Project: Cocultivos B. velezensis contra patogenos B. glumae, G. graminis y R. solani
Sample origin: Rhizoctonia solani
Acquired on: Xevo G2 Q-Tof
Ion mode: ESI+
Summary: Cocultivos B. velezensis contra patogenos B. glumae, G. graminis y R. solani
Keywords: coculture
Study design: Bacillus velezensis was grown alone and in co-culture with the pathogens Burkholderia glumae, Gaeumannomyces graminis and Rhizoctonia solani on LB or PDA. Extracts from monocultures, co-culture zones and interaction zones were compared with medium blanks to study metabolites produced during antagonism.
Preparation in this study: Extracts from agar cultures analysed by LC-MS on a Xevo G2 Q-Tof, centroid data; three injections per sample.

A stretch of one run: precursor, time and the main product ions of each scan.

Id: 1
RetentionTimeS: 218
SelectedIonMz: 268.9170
mz: [210.895, 199.952, 198.938, 173.930, 168.933, 139.970, 138.968, 128.872, 124.054, 122.946, 120.958, 115.072, 109.032, 97.066, 92.119, 92.061, 91.058, 74.938]
I: [8, 8, 13, 8, 6, 8, 49, 6, 7, 10, 100, 11, 10, 6, 7, 12, 8, 17]

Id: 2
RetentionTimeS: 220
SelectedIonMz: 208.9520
mz: [197.045, 193.093, 167.061, 166.960, 146.067, 138.983, 138.963, 138.060, 122.951, 120.958, 106.952, 105.043, 104.966, 96.967, 82.071, 80.985, 78.988, 72.047]
I: [14, 6, 6, 6, 9, 16, 20, 12, 12, 100, 7, 10, 9, 30, 6, 13, 23, 18]

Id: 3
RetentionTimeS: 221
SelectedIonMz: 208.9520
mz: [198.945, 194.906, 166.963, 146.065, 140.967, 138.967, 132.053, 122.845, 120.956, 105.075, 104.963, 102.041, 100.024, 96.963, 81.075, 78.989, 70.960, 55.937]
I: [7, 7, 7, 11, 11, 91, 6, 7, 100, 7, 36, 9, 16, 49, 13, 63, 7, 11]

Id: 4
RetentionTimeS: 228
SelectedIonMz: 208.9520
mz: [165.071, 147.070, 146.065, 138.970, 129.898, 129.076, 121.049, 120.957, 120.050, 104.961, 104.019, 102.038, 100.026, 93.072, 81.076, 78.991, 78.981, 72.049]
I: [9, 10, 12, 34, 5, 5, 7, 100, 10, 34, 8, 19, 12, 6, 7, 23, 8, 19]

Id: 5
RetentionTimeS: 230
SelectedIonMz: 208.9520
mz: [166.963, 140.961, 139.972, 138.975, 138.967, 128.055, 122.957, 121.954, 120.957, 105.074, 104.962, 96.959, 93.073, 79.054, 79.005, 78.988, 77.044, 72.049]
I: [13, 9, 10, 27, 67, 11, 23, 9, 100, 10, 41, 22, 8, 22, 12, 54, 10, 18]

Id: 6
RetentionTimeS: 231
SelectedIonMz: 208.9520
mz: [194.083, 140.057, 138.968, 120.958, 107.098, 107.090, 104.963, 104.014, 103.038, 96.965, 93.076, 91.060, 79.001, 78.989, 78.002, 77.041, 72.051, 70.069]
I: [30, 8, 42, 100, 8, 10, 40, 15, 16, 16, 28, 10, 14, 72, 12, 16, 49, 10]

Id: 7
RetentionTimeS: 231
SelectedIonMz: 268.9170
mz: [251.901, 251.013, 245.898, 239.099, 239.052, 198.942, 192.885, 167.998, 163.086, 141.976, 138.968, 138.958, 135.017, 120.959, 114.045, 96.967, 95.086, 93.076]
I: [9, 7, 7, 7, 8, 16, 12, 14, 13, 6, 50, 14, 6, 100, 6, 8, 6, 10]

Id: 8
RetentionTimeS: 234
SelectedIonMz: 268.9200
mz: [216.946, 215.035, 201.915, 199.932, 198.940, 185.136, 182.099, 156.987, 139.971, 138.966, 129.076, 120.960, 111.971, 111.045, 91.057, 89.943, 79.059, 72.940]
I: [10, 9, 7, 6, 22, 7, 7, 9, 8, 100, 12, 90, 11, 6, 12, 6, 11, 6]

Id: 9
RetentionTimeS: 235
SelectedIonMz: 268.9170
mz: [244.156, 244.106, 198.939, 196.065, 180.926, 178.065, 172.120, 165.983, 156.976, 146.979, 139.961, 138.967, 121.964, 120.957, 119.050, 117.937, 103.063, 73.946]
I: [7, 8, 7, 8, 18, 7, 9, 16, 13, 15, 10, 61, 7, 100, 12, 15, 7, 7]

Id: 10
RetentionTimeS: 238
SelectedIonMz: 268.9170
mz: [216.943, 200.935, 193.057, 180.938, 178.091, 169.111, 167.997, 144.080, 142.083, 138.969, 131.090, 130.909, 126.055, 120.954, 100.960, 96.965, 94.069, 85.939]
I: [6, 9, 6, 5, 9, 6, 9, 9, 8, 62, 7, 5, 4, 100, 6, 8, 5, 5]

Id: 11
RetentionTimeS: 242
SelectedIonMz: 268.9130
mz: [236.066, 227.888, 210.886, 199.942, 198.938, 192.877, 191.943, 180.923, 167.997, 158.960, 156.083, 155.088, 150.918, 147.034, 138.970, 132.087, 120.956, 79.058]
I: [6, 7, 16, 25, 7, 11, 8, 10, 7, 6, 7, 11, 12, 7, 100, 6, 48, 7]

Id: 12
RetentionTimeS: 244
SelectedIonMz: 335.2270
mz: [307.128, 305.170, 290.138, 277.915, 276.911, 260.903, 259.894, 258.900, 257.872, 257.119, 236.109, 222.874, 210.226, 176.894, 171.024, 128.049, 116.063, 69.077]
I: [23, 15, 8, 28, 41, 9, 5, 100, 5, 6, 8, 9, 5, 5, 5, 6, 6, 6]

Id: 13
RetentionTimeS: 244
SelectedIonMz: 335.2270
mz: [321.203, 305.172, 277.899, 276.919, 276.901, 266.262, 263.141, 260.902, 259.897, 259.783, 258.903, 251.825, 240.902, 210.889, 165.077, 158.107, 134.068, 92.054]
I: [10, 13, 12, 22, 34, 12, 6, 24, 14, 8, 100, 11, 9, 7, 11, 9, 10, 12]

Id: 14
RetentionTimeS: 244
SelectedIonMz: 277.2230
mz: [201.052, 198.941, 195.916, 180.924, 168.930, 167.922, 151.932, 151.917, 150.920, 149.912, 133.916, 132.908, 95.092, 93.074, 91.055, 79.059, 77.042, 55.938]
I: [6, 10, 4, 6, 7, 22, 7, 10, 22, 44, 100, 54, 4, 4, 5, 6, 5, 9]

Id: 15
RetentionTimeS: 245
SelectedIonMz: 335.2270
mz: [318.179, 290.146, 276.918, 276.893, 259.981, 259.909, 258.986, 258.905, 240.235, 236.882, 177.078, 174.135, 172.082, 143.084, 134.101, 86.058, 82.068, 79.060]
I: [4, 6, 35, 17, 4, 13, 6, 100, 4, 6, 5, 4, 4, 14, 7, 4, 6, 4]

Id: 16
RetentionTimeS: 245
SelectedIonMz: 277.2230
mz: [201.054, 198.933, 180.921, 177.908, 169.924, 168.940, 168.924, 167.924, 151.925, 150.919, 149.912, 138.969, 135.911, 133.917, 132.909, 130.913, 119.090, 81.072]
I: [13, 16, 15, 15, 7, 14, 8, 69, 35, 58, 100, 15, 17, 95, 86, 12, 7, 10]

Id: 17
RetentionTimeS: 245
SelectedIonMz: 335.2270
mz: [328.183, 303.693, 277.912, 276.912, 260.895, 258.904, 240.896, 227.073, 211.120, 196.794, 175.023, 149.139, 123.018, 118.065, 117.075, 105.067, 91.061, 79.061]
I: [5, 5, 6, 32, 22, 100, 19, 8, 7, 7, 5, 7, 5, 6, 6, 5, 6, 13]

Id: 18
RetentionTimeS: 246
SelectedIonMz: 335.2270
mz: [276.912, 260.897, 258.904, 255.189, 240.234, 217.141, 204.093, 197.098, 175.893, 170.096, 157.092, 154.066, 146.098, 130.070, 128.110, 119.088, 105.082, 92.061]
I: [90, 29, 100, 5, 5, 8, 10, 9, 5, 8, 10, 6, 5, 5, 7, 5, 6, 6]

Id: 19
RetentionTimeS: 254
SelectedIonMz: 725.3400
mz: [725.338, 671.216, 654.749, 610.304, 543.758, 459.149, 404.163, 373.907, 323.820, 309.192, 295.179, 225.868, 221.122, 209.123, 173.100, 110.069, 100.079, 85.068]
I: [100, 2, 2, 2, 2, 2, 3, 2, 2, 3, 2, 2, 3, 2, 2, 2, 2, 2]

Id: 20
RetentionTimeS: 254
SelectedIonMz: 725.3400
mz: [725.335, 723.061, 684.398, 623.662, 608.283, 589.707, 587.694, 551.292, 494.012, 458.702, 388.785, 301.196, 290.117, 290.016, 268.077, 236.930, 215.080, 107.053]
I: [100, 4, 3, 3, 4, 3, 5, 6, 5, 8, 4, 3, 3, 3, 3, 6, 3, 4]

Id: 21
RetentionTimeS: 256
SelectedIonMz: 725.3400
mz: [725.345, 628.284, 606.722, 575.237, 545.265, 538.735, 456.749, 401.258, 393.696, 371.165, 368.196, 322.807, 252.848, 229.124, 149.028, 133.065, 112.928, 109.107]
I: [100, 11, 3, 5, 4, 4, 16, 4, 6, 6, 3, 3, 4, 3, 3, 3, 5, 3]

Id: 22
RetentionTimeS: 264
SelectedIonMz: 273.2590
mz: [255.252, 231.260, 230.253, 213.258, 212.244, 173.935, 170.103, 166.961, 166.928, 165.930, 150.918, 149.933, 148.923, 132.908, 131.921, 107.041, 87.061, 57.071]
I: [15, 11, 100, 6, 21, 4, 3, 4, 3, 5, 15, 3, 4, 18, 12, 7, 5, 4]

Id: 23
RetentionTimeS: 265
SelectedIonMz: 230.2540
mz: [152.049, 151.043, 150.914, 139.059, 136.020, 123.050, 108.026, 105.036, 96.057, 95.053, 93.038, 78.046, 77.042]
I: [7, 100, 2, 3, 2, 2, 10, 19, 6, 22, 3, 2, 25]

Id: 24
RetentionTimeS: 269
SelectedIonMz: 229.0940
mz: [152.047, 151.044, 123.048, 108.025, 105.037, 95.052, 77.042]
I: [7, 100, 5, 12, 27, 33, 25]

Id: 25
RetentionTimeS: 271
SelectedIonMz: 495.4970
mz: [495.498, 405.417, 327.299, 297.257, 285.264, 284.269, 268.266, 266.255, 248.242, 240.238, 228.258, 212.246, 198.941, 179.016, 168.142, 140.117, 118.089, 112.080]
I: [100, 1, 1, 1, 1, 3, 2, 10, 1, 1, 1, 2, 1, 1, 1, 1, 1, 1]

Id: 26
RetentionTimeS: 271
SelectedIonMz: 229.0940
mz: [152.047, 151.044, 140.067, 123.043, 109.029, 108.023, 106.040, 105.037, 95.052, 80.029, 78.049, 77.042]
I: [13, 100, 3, 2, 3, 12, 4, 20, 36, 3, 3, 27]

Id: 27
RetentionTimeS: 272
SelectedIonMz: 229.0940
mz: [183.105, 152.059, 152.041, 151.044, 123.048, 108.025, 106.037, 105.037, 96.054, 95.053, 77.044, 65.047]
I: [4, 2, 2, 100, 6, 11, 3, 15, 2, 30, 22, 2]

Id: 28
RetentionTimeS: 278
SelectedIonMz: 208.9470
mz: [173.090, 146.068, 145.074, 140.965, 139.978, 138.968, 120.958, 104.964, 102.043, 100.964, 99.954, 98.063, 95.968, 84.964, 83.051, 80.984, 79.986, 78.988]
I: [7, 24, 7, 12, 10, 20, 37, 21, 15, 12, 7, 12, 7, 13, 7, 14, 9, 100]

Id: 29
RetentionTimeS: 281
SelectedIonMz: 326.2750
mz: [263.906, 246.894, 245.908, 239.172, 229.888, 227.892, 210.878, 209.878, 207.887, 199.022, 198.958, 198.934, 180.930, 118.064, 112.092, 109.105, 99.046]
I: [2, 3, 6, 3, 2, 24, 15, 100, 6, 3, 2, 12, 3, 2, 2, 2, 3]

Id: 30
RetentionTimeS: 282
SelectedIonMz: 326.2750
mz: [245.909, 229.882, 228.893, 227.891, 210.877, 209.881, 207.881, 199.938, 198.938, 180.929, 120.081, 100.044, 98.062, 86.065]
I: [4, 5, 4, 36, 10, 100, 8, 3, 11, 6, 7, 2, 3, 3]

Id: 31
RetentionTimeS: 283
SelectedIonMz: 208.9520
mz: [196.101, 194.233, 146.067, 123.006, 121.961, 120.959, 120.053, 102.035, 99.949, 96.964, 96.873, 82.998, 81.077, 79.997, 79.987, 78.988, 78.002, 72.050]
I: [7, 21, 23, 28, 23, 33, 21, 26, 20, 47, 8, 16, 12, 8, 11, 100, 23, 31]

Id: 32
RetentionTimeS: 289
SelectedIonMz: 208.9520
mz: [191.066, 150.076, 146.069, 140.961, 138.065, 136.072, 132.049, 121.109, 120.957, 104.961, 102.039, 100.026, 96.967, 95.970, 95.061, 91.060, 78.989, 72.050]
I: [8, 12, 15, 12, 7, 10, 15, 7, 72, 11, 21, 16, 35, 6, 7, 7, 100, 25]

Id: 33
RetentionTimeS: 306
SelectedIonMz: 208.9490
mz: [167.066, 156.987, 151.076, 150.915, 146.061, 128.062, 120.958, 120.054, 102.042, 100.961, 100.024, 97.970, 96.964, 93.075, 80.981, 78.987, 78.004, 72.049]
I: [6, 8, 6, 6, 5, 6, 29, 12, 6, 5, 23, 7, 20, 8, 21, 100, 10, 25]

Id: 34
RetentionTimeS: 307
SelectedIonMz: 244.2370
mz: [227.088, 165.927, 165.116, 147.912, 135.082, 132.914, 131.094, 124.090, 107.070, 107.058, 106.079, 102.953, 96.961, 89.941, 88.988, 83.092, 79.061, 76.043]
I: [18, 34, 17, 35, 19, 17, 19, 100, 27, 22, 43, 61, 17, 41, 22, 17, 17, 17]

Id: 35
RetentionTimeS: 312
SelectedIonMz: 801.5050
mz: [801.512, 643.452, 590.177, 565.878, 552.624, 551.310, 523.292, 493.282, 464.272, 331.187, 331.165, 271.155, 267.201, 243.131, 184.080]
I: [100, 1, 1, 1, 1, 1, 1, 1, 1, 1, 1, 1, 1, 1, 7]

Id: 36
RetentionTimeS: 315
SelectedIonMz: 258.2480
mz: [240.241, 232.093, 231.254, 230.256, 216.946, 216.012, 213.262, 213.243, 212.244, 209.958, 204.090, 186.231, 174.123, 165.067, 159.122, 156.046, 129.078, 117.077]
I: [61, 7, 5, 100, 5, 5, 6, 12, 43, 5, 11, 6, 7, 6, 6, 6, 7, 4]

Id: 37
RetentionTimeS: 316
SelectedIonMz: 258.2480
mz: [244.120, 241.249, 241.235, 240.231, 232.132, 231.259, 230.255, 219.112, 214.250, 212.243, 193.995, 188.153, 182.919, 180.924, 167.070, 164.075, 161.094, 118.926]
I: [5, 4, 17, 71, 4, 13, 100, 6, 10, 76, 4, 5, 4, 13, 4, 5, 4, 4]

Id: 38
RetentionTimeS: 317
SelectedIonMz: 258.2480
mz: [240.241, 231.252, 230.254, 228.241, 214.252, 214.238, 212.248, 209.892, 200.928, 156.082, 143.094, 132.086, 104.026, 86.061, 85.103, 74.051, 72.088, 72.047]
I: [45, 5, 100, 4, 8, 3, 31, 3, 5, 3, 4, 5, 13, 8, 16, 7, 4, 72]

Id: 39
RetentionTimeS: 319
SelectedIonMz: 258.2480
mz: [258.252, 241.245, 240.240, 231.253, 230.254, 218.937, 212.244, 198.936, 182.934, 177.079, 154.059, 147.080, 144.901, 144.084, 132.082, 130.066, 120.978, 100.084]
I: [9, 29, 62, 29, 100, 4, 51, 6, 5, 6, 6, 10, 5, 7, 4, 5, 13, 4]

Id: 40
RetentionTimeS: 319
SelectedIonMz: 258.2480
mz: [240.242, 231.258, 230.254, 216.949, 212.246, 204.146, 198.948, 132.110, 118.094, 108.077, 96.965, 86.064, 85.105, 78.985, 74.064, 72.049, 71.088, 57.075]
I: [21, 8, 100, 4, 45, 3, 4, 4, 3, 4, 3, 10, 23, 3, 6, 67, 28, 4]

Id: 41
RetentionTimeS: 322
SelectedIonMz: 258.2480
mz: [240.239, 231.258, 230.249, 212.241, 209.881, 199.946, 193.071, 188.121, 174.097, 139.102, 134.070, 104.111, 93.074, 86.063, 85.099, 72.048, 71.089, 62.064]
I: [31, 23, 72, 47, 9, 4, 11, 4, 7, 11, 6, 5, 8, 7, 14, 100, 28, 8]

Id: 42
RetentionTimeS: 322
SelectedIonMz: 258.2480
mz: [241.255, 240.239, 231.256, 230.255, 213.246, 212.244, 212.232, 204.139, 200.925, 192.105, 146.079, 132.083, 91.056, 85.104, 72.047, 71.087, 62.064, 57.074]
I: [6, 24, 15, 90, 12, 29, 7, 8, 8, 6, 17, 8, 12, 18, 100, 18, 10, 7]

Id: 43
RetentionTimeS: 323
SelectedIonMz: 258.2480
mz: [240.240, 231.260, 230.252, 224.878, 216.131, 213.234, 212.240, 204.182, 170.083, 143.076, 134.947, 86.106, 85.107, 72.093, 72.049, 71.088, 58.071, 55.054]
I: [39, 18, 100, 4, 4, 23, 35, 5, 7, 3, 4, 5, 6, 5, 52, 31, 4, 3]

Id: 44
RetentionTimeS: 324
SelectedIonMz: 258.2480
mz: [240.239, 231.254, 230.254, 212.244, 211.908, 209.906, 198.932, 105.076, 86.104, 86.063, 85.105, 84.081, 81.075, 72.074, 72.048, 71.089, 62.063, 57.078]
I: [41, 8, 69, 44, 6, 7, 6, 6, 8, 11, 18, 7, 7, 6, 100, 13, 14, 18]

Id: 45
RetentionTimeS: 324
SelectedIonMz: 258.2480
mz: [242.096, 241.250, 240.231, 231.268, 230.251, 213.247, 212.244, 197.950, 186.098, 175.101, 169.113, 144.059, 123.086, 73.052, 72.090, 72.047, 71.088, 62.064]
I: [9, 4, 30, 4, 92, 28, 64, 4, 4, 11, 5, 4, 4, 8, 6, 100, 19, 3]

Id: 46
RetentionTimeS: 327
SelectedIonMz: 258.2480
mz: [241.247, 240.239, 231.247, 230.257, 230.228, 213.246, 212.242, 202.128, 198.943, 182.092, 174.136, 134.100, 85.104, 77.042, 72.048, 71.088, 62.067, 57.073]
I: [16, 29, 8, 100, 11, 11, 48, 4, 6, 4, 4, 4, 9, 4, 97, 15, 6, 11]

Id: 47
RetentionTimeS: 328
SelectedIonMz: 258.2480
mz: [241.238, 240.235, 231.255, 230.256, 213.242, 212.239, 200.924, 178.948, 170.116, 97.105, 86.109, 86.063, 85.103, 83.090, 73.051, 72.049, 71.087, 62.063]
I: [24, 44, 21, 99, 13, 17, 8, 13, 7, 6, 5, 14, 11, 7, 13, 100, 23, 5]

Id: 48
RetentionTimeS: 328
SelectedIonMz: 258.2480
mz: [241.238, 240.240, 231.261, 231.047, 230.254, 227.014, 212.244, 205.114, 166.084, 144.080, 140.922, 103.046, 85.104, 72.048, 71.090, 69.073, 63.065, 62.992]
I: [6, 41, 9, 6, 100, 4, 40, 4, 5, 5, 4, 4, 20, 89, 26, 7, 5, 5]

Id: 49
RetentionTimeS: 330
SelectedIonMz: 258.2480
mz: [241.244, 240.238, 234.952, 230.254, 213.248, 212.243, 209.896, 198.933, 128.053, 125.003, 118.093, 85.107, 77.045, 74.053, 72.049, 71.088, 58.070, 57.073]
I: [9, 29, 6, 79, 18, 88, 12, 8, 6, 11, 6, 18, 7, 10, 100, 27, 9, 10]

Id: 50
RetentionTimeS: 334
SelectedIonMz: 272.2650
mz: [258.133, 255.245, 254.268, 235.177, 231.260, 230.252, 213.243, 212.244, 198.941, 150.919, 130.913, 117.935, 105.073, 103.056, 91.064, 87.047, 86.065, 85.105]
I: [4, 4, 3, 5, 21, 100, 5, 22, 3, 6, 7, 5, 7, 3, 3, 5, 10, 3]

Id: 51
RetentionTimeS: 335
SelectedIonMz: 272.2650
mz: [254.254, 231.256, 230.255, 213.246, 212.241, 191.947, 190.066, 179.106, 150.917, 149.938, 132.901, 106.086, 105.071, 95.088, 91.055, 87.048, 86.064, 85.103]
I: [7, 29, 100, 6, 20, 3, 2, 2, 3, 2, 6, 2, 7, 3, 3, 11, 3, 9]

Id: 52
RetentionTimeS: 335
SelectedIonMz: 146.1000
mz: [140.057, 130.072, 128.066, 127.057, 123.063, 123.050, 123.011, 118.070, 115.061, 115.043, 105.960, 105.038, 103.954, 103.058, 91.057, 82.034, 64.929, 62.934]
I: [11, 38, 20, 11, 13, 18, 10, 18, 20, 21, 77, 11, 19, 21, 100, 10, 48, 12]

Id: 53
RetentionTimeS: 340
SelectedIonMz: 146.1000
mz: [142.068, 130.071, 129.073, 128.062, 119.146, 115.061, 114.045, 105.958, 103.960, 93.058, 92.064, 91.061, 90.051, 89.043, 78.991, 77.041, 64.930, 62.933]
I: [17, 18, 25, 20, 20, 37, 14, 38, 42, 14, 24, 38, 14, 13, 29, 13, 100, 68]

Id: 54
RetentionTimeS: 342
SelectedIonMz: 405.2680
mz: [405.272, 335.338, 333.171, 330.174, 314.194, 293.149, 290.329, 289.840, 263.268, 233.145, 184.117, 174.137, 127.041, 120.065, 117.077, 115.061, 105.068, 95.088]
I: [100, 2, 1, 2, 2, 11, 2, 3, 1, 2, 1, 4, 2, 2, 2, 1, 7, 2]

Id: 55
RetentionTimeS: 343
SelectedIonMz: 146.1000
mz: [128.068, 123.011, 120.072, 119.077, 118.067, 117.062, 115.057, 106.070, 105.956, 103.960, 103.035, 102.061, 102.041, 100.039, 93.060, 88.034, 64.932, 62.933]
I: [27, 11, 11, 15, 16, 48, 25, 11, 84, 62, 22, 16, 16, 11, 17, 18, 100, 99]

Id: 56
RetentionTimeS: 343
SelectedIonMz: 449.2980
mz: [449.299, 446.103, 388.058, 347.818, 333.206, 311.171, 243.126, 236.862, 215.091, 199.101, 186.106, 186.083, 149.024, 127.039, 125.022, 124.120, 117.072, 111.044]
I: [100, 4, 2, 3, 5, 2, 2, 5, 7, 12, 2, 4, 2, 5, 2, 2, 2, 6]

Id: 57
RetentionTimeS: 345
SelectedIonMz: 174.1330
mz: [168.084, 158.101, 145.090, 144.085, 143.077, 132.085, 131.075, 130.069, 119.075, 118.069, 117.061, 115.057, 106.068, 93.061, 91.058, 90.048, 89.043, 77.042]
I: [15, 40, 15, 66, 27, 20, 31, 57, 19, 93, 97, 38, 19, 15, 100, 13, 14, 15]

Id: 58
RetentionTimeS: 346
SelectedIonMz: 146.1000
mz: [131.070, 130.070, 118.069, 117.068, 116.051, 115.044, 111.052, 105.956, 102.094, 93.061, 91.058, 90.042, 89.041, 88.036, 76.032, 64.931, 64.033, 62.933]
I: [18, 33, 32, 15, 21, 29, 12, 14, 19, 26, 54, 13, 22, 21, 25, 100, 21, 64]

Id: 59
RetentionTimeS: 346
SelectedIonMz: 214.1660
mz: [198.136, 189.080, 184.116, 158.100, 157.094, 146.101, 144.084, 134.099, 132.086, 131.076, 130.067, 129.076, 124.066, 118.070, 117.061, 110.053, 93.062, 91.058]
I: [36, 17, 72, 55, 23, 26, 19, 16, 49, 29, 44, 18, 17, 100, 32, 19, 16, 24]

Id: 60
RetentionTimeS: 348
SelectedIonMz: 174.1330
mz: [168.086, 158.101, 145.088, 144.085, 143.078, 132.084, 131.075, 130.069, 128.062, 127.059, 119.075, 118.068, 117.062, 115.058, 106.069, 91.057, 90.047, 77.043]
I: [11, 42, 19, 68, 15, 16, 21, 65, 19, 12, 20, 76, 84, 42, 23, 100, 18, 13]

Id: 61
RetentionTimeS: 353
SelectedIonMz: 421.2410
mz: [330.822, 321.145, 299.842, 270.253, 223.126, 221.064, 206.094, 203.110, 203.047, 196.087, 162.957, 146.986, 142.096, 141.100, 141.090, 132.084, 97.099, 87.013]
I: [6, 13, 6, 7, 8, 41, 6, 13, 14, 6, 5, 100, 20, 8, 14, 6, 13, 6]

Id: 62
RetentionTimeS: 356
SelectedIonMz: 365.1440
mz: [309.947, 292.303, 275.995, 262.972, 259.893, 258.978, 249.959, 236.205, 233.993, 233.957, 231.946, 222.862, 165.127, 148.077, 109.108, 95.090, 79.058, 66.051]
I: [48, 100, 20, 34, 56, 23, 31, 31, 50, 50, 37, 65, 50, 31, 24, 46, 22, 20]

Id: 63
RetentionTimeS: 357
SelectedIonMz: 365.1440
mz: [352.268, 289.845, 276.933, 266.140, 264.935, 255.900, 241.018, 237.074, 235.939, 233.952, 231.949, 223.116, 198.984, 191.119, 175.136, 160.997, 131.088, 120.082]
I: [41, 100, 33, 30, 48, 34, 34, 51, 81, 58, 43, 35, 36, 43, 30, 57, 37, 29]

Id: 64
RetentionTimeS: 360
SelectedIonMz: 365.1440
mz: [324.316, 303.287, 289.854, 287.808, 270.820, 260.161, 259.906, 225.899, 174.136, 168.075, 166.034, 162.110, 161.064, 150.880, 150.110, 143.094, 134.097, 123.118]
I: [48, 40, 30, 34, 40, 100, 30, 43, 32, 38, 43, 32, 89, 33, 32, 38, 41, 33]

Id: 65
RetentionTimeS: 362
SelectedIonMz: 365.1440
mz: [340.142, 327.069, 303.882, 289.840, 286.883, 286.350, 280.904, 259.986, 249.215, 237.164, 209.880, 199.881, 199.192, 170.057, 166.110, 146.068, 145.107, 141.099]
I: [56, 43, 40, 100, 48, 79, 52, 54, 43, 44, 46, 44, 40, 41, 79, 40, 38, 40]

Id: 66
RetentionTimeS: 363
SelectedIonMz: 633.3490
mz: [633.356, 550.334, 527.733, 303.156, 288.160, 287.154, 267.140, 259.120, 215.094, 199.095, 186.089, 184.117, 156.081, 155.070, 138.057, 127.040, 112.048, 111.044]
I: [100, 1, 2, 2, 5, 4, 2, 1, 1, 3, 2, 2, 1, 2, 1, 1, 2, 2]

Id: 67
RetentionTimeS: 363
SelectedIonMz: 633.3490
mz: [633.352, 594.835, 528.731, 424.233, 402.246, 287.155, 243.128, 241.227, 227.132, 215.225, 215.095, 199.096, 171.073, 156.086, 142.058, 141.056, 127.039, 111.048]
I: [100, 1, 1, 2, 1, 1, 1, 1, 1, 2, 3, 5, 2, 4, 1, 1, 2, 1]

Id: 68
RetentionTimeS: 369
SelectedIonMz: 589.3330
mz: [516.778, 484.234, 436.767, 393.209, 386.201, 326.287, 287.146, 199.102, 198.134, 171.070, 155.080, 155.065, 142.065, 141.059, 132.086, 115.067, 112.058, 111.045]
I: [38, 79, 59, 31, 25, 19, 25, 24, 100, 77, 17, 37, 62, 28, 32, 18, 35, 24]

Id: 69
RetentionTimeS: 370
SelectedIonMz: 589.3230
mz: [589.324, 561.001, 509.960, 486.263, 307.229, 288.170, 264.891, 261.141, 243.125, 230.258, 213.142, 171.070, 163.151, 146.060, 143.068, 142.065, 127.044, 112.062]
I: [100, 6, 4, 4, 5, 4, 5, 6, 6, 13, 5, 7, 4, 4, 3, 6, 8, 4]

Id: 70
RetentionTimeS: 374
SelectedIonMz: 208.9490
mz: [173.084, 159.071, 148.061, 147.070, 146.065, 133.056, 130.034, 128.950, 128.055, 120.956, 120.048, 100.112, 100.024, 96.963, 95.087, 78.991, 73.995, 72.050]
I: [16, 8, 6, 7, 24, 6, 13, 24, 12, 15, 12, 11, 16, 15, 8, 100, 8, 43]

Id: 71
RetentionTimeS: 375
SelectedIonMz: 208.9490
mz: [174.132, 167.070, 165.078, 150.933, 146.067, 138.977, 126.045, 120.954, 120.053, 111.082, 104.961, 104.017, 97.963, 96.965, 80.985, 79.065, 78.988, 78.981]
I: [7, 9, 10, 6, 15, 6, 6, 6, 31, 5, 6, 6, 6, 10, 9, 6, 100, 33]

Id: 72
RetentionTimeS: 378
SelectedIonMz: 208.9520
mz: [173.081, 167.069, 166.081, 146.072, 146.052, 136.021, 129.061, 128.070, 127.882, 120.956, 120.053, 104.043, 102.039, 94.968, 86.954, 85.032, 78.988, 72.049]
I: [9, 9, 5, 13, 18, 5, 6, 9, 5, 18, 14, 5, 15, 5, 8, 5, 100, 17]

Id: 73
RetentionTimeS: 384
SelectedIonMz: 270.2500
mz: [255.103, 209.089, 186.130, 171.107, 156.965, 150.925, 107.089, 102.093, 95.092, 91.052, 89.084, 88.078, 85.105, 84.092, 81.073, 79.058, 70.075, 70.068]
I: [6, 6, 7, 10, 8, 6, 17, 7, 10, 6, 6, 100, 5, 8, 7, 6, 12, 14]

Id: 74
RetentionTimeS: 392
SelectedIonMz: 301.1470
mz: [275.129, 268.088, 267.012, 196.979, 193.071, 192.068, 167.980, 166.990, 165.982, 139.978, 138.965, 136.017, 135.015, 128.069, 123.017, 122.011, 108.009, 102.037]
I: [5, 5, 16, 4, 5, 10, 14, 38, 100, 8, 7, 10, 5, 5, 14, 41, 26, 11]
